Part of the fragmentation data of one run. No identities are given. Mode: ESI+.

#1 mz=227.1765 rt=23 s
(100.1115,65)|(123.0791,2)|(133.8779,2)|(145.1504,2)|(181.0862,2)|(209.1640,46)|(220.7811,2)|(227.1748,100).

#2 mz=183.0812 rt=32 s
(56.0421,3)|(64.9964,3)|(69.0495,3)|(73.9978,2)|(99.0239,3)|(105.0330,95)|(107.8871,3)|(123.0434,5)|(123.0793,8)|(137.0586,3)|(137.0945,3)|(137.1273,3)|(149.8384,3)|(165.0901,8)|(183.0795,100).

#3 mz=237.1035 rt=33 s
(51.9509,4)|(76.0135,4)|(76.0174,3)|(84.9433,4)|(90.9762,79)|(108.8718,4)|(177.0881,9)|(192.0793,11)|(192.8961,4)|(194.0959,100).

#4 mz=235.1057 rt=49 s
(111.0531,19)|(113.9628,1)|(131.9737,3)|(151.0384,47)|(161.0954,1)|(175.0753,1)|(175.1108,2)|(177.0901,1)|(189.0893,2)|(189.1264,1)|(193.1209,1)|(217.0853,2)|(217.1216,3)|(217.1577,2)|(235.1062,100).

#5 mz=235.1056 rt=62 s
(111.0531,17)|(113.9633,1)|(131.9738,1)|(151.0384,48)|(175.1116,2)|(189.1270,2)|(193.1216,2)|(207.0531,5)|(211.9267,1)|(217.1216,2)|(217.1581,1)|(235.1060,100).

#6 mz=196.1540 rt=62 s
(51.9102,9)|(60.9331,10)|(72.9911,10)|(87.8793,9)|(89.9291,10)|(91.0541,33)|(116.9660,11)|(127.9464,10)|(130.9814,100)|(136.0839,10)|(139.0692,18)|(153.9969,40)|(156.9979,20)|(171.0124,98)|(172.9900,53)|(178.1221,11)|(190.9854,38)|(190.9987,14).

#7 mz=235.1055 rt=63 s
(111.0530,19)|(131.9740,1)|(151.0384,53)|(151.0742,2)|(175.1112,2)|(175.1483,1)|(179.1055,1)|(193.1224,1)|(207.0543,1)|(217.0855,2)|(217.1213,1)|(235.1060,100).

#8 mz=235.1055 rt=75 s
(111.0531,16)|(151.0386,45)|(175.1112,2)|(179.1063,1)|(189.0910,1)|(189.1278,1)|(193.1213,1)|(207.0549,1)|(217.0856,1)|(217.1223,2)|(217.1592,2)|(235.1062,100).

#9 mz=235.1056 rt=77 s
(83.9980,1)|(111.0531,19)|(147.1169,1)|(151.0384,52)|(175.1100,1)|(179.1066,1)|(189.0908,2)|(189.1271,1)|(193.0849,1)|(193.1226,1)|(217.0851,1)|(217.1576,1)|(235.1059,100).

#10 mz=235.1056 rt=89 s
(111.0530,18)|(133.1001,1)|(151.0383,52)|(177.0898,1)|(179.1061,1)|(189.0908,1)|(189.1280,1)|(217.0864,2)|(217.1220,2)|(217.1587,1)|(235.1058,100).

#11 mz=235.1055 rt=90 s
(111.0530,19)|(147.0783,1)|(147.1154,1)|(151.0384,50)|(175.1116,1)|(182.0158,1)|(189.0899,1)|(189.1268,1)|(193.0845,2)|(193.1220,2)|(217.1222,2)|(217.1593,1)|(235.1060,100).

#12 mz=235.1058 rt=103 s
(111.0532,19)|(151.0385,49)|(161.1322,1)|(175.0734,1)|(175.1118,2)|(193.1223,2)|(217.0850,1)|(217.1225,2)|(217.1592,2)|(235.1062,100).

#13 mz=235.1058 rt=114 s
(95.9096,1)|(111.0531,17)|(151.0385,49)|(179.1071,1)|(189.0910,2)|(189.1265,1)|(193.1217,2)|(217.1227,2)|(217.1581,2)|(235.1061,100).

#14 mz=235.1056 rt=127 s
(111.0531,16)|(137.0953,1)|(151.0385,50)|(175.1109,2)|(189.1263,1)|(217.0848,3)|(217.1203,2)|(217.1564,2)|(235.1061,100).

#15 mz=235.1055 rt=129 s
(111.0531,18)|(151.0384,48)|(175.1104,2)|(179.1058,2)|(189.0911,1)|(217.0855,1)|(217.1218,3)|(235.1060,100).

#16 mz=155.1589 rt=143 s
(91.0538,15)|(92.0600,27)|(109.0644,2)|(113.9632,3)|(121.0976,73)|(131.9738,5)|(155.1587,100).

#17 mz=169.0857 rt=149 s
(52.0790,2)|(53.0104,2)|(57.9648,3)|(74.9672,3)|(74.9984,2)|(81.0695,8)|(91.9386,3)|(107.0852,3)|(109.0643,49)|(111.0432,8)|(116.0504,3)|(118.0640,3)|(123.0800,35)|(125.0590,3)|(127.0748,17)|(141.0536,9)|(141.0903,14)|(150.1372,3)|(151.0754,17)|(154.1909,2)|(157.9676,4)|(159.1499,3)|(165.9566,3)|(169.0848,100).

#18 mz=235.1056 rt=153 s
(111.0533,16)|(119.0854,1)|(151.0385,50)|(175.1121,2)|(193.1227,2)|(217.0860,2)|(217.1224,2)|(235.1064,100).

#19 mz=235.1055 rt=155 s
(111.0531,19)|(135.0801,1)|(151.0383,48)|(175.1113,2)|(179.1054,1)|(189.1273,2)|(193.1210,2)|(217.0848,2)|(217.1219,1)|(235.1060,100).

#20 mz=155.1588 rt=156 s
(91.0537,15)|(92.0600,25)|(113.9631,2)|(121.0976,71)|(131.9738,3)|(155.1586,100).

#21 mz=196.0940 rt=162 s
(79.0601,4)|(83.9617,3)|(91.0534,4)|(91.9889,3)|(114.0904,5)|(133.0061,3)|(135.0673,4)|(139.0686,7)|(172.9884,7)|(190.9988,5)|(196.0911,100).

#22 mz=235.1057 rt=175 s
(75.0428,1)|(83.0863,1)|(86.0964,2)|(111.0532,17)|(113.0077,1)|(135.0492,1)|(151.0385,47)|(175.1113,1)|(177.0905,1)|(179.1068,1)|(193.1222,2)|(204.9332,1)|(207.1167,1)|(217.0856,2)|(217.1203,3)|(217.1585,3)|(235.1066,100).

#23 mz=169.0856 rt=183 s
(51.9680,3)|(65.9167,3)|(81.0695,9)|(109.0643,49)|(111.0434,10)|(123.0800,38)|(127.0752,22)|(141.0538,7)|(141.0902,9)|(142.9097,3)|(143.8861,3)|(151.0747,20)|(157.8947,3)|(165.1388,5)|(169.0851,100).

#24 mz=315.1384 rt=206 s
(127.1302,8)|(149.1123,5)|(171.1202,27)|(193.1021,100)|(315.1388,61).

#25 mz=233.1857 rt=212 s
(50.0285,38)|(98.0711,39)|(123.0515,38)|(124.1444,45)|(125.8777,44)|(162.0651,43)|(173.1323,99)|(177.0910,53)|(184.8602,41)|(191.1082,75)|(192.1275,47)|(215.1068,100)|(215.1428,83).

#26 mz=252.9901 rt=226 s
(109.1008,15)|(112.1267,13)|(160.9490,14)|(165.9011,23)|(193.1214,22)|(195.0987,49)|(211.2677,14)|(235.1312,23)|(236.0687,13)|(240.0582,13)|(240.9484,13)|(252.9898,100).

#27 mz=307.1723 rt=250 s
(185.1362,100)|(186.1395,8)|(307.1728,75).

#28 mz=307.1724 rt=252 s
(185.1360,100)|(186.1393,8)|(307.1725,79).

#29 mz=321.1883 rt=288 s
(62.0591,2)|(78.9080,2)|(82.9687,2)|(85.0835,2)|(199.1515,100)|(233.1149,5)|(255.3230,2)|(261.1107,4)|(281.0257,2)|(284.8657,2)|(303.1171,3)|(319.2191,2)|(321.1906,77).

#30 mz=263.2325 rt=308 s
(61.0336,46)|(73.0335,47)|(94.9748,51)|(99.8698,49)|(121.0155,47)|(124.8323,52)|(146.9318,52)|(172.8266,53)|(188.2196,52)|(203.0709,55)|(205.0838,80)|(245.1181,83)|(245.1541,100).

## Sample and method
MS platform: LTQ Orbitrap Elite
Run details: material: sea spray aerosol on filter; run type: standard
Study: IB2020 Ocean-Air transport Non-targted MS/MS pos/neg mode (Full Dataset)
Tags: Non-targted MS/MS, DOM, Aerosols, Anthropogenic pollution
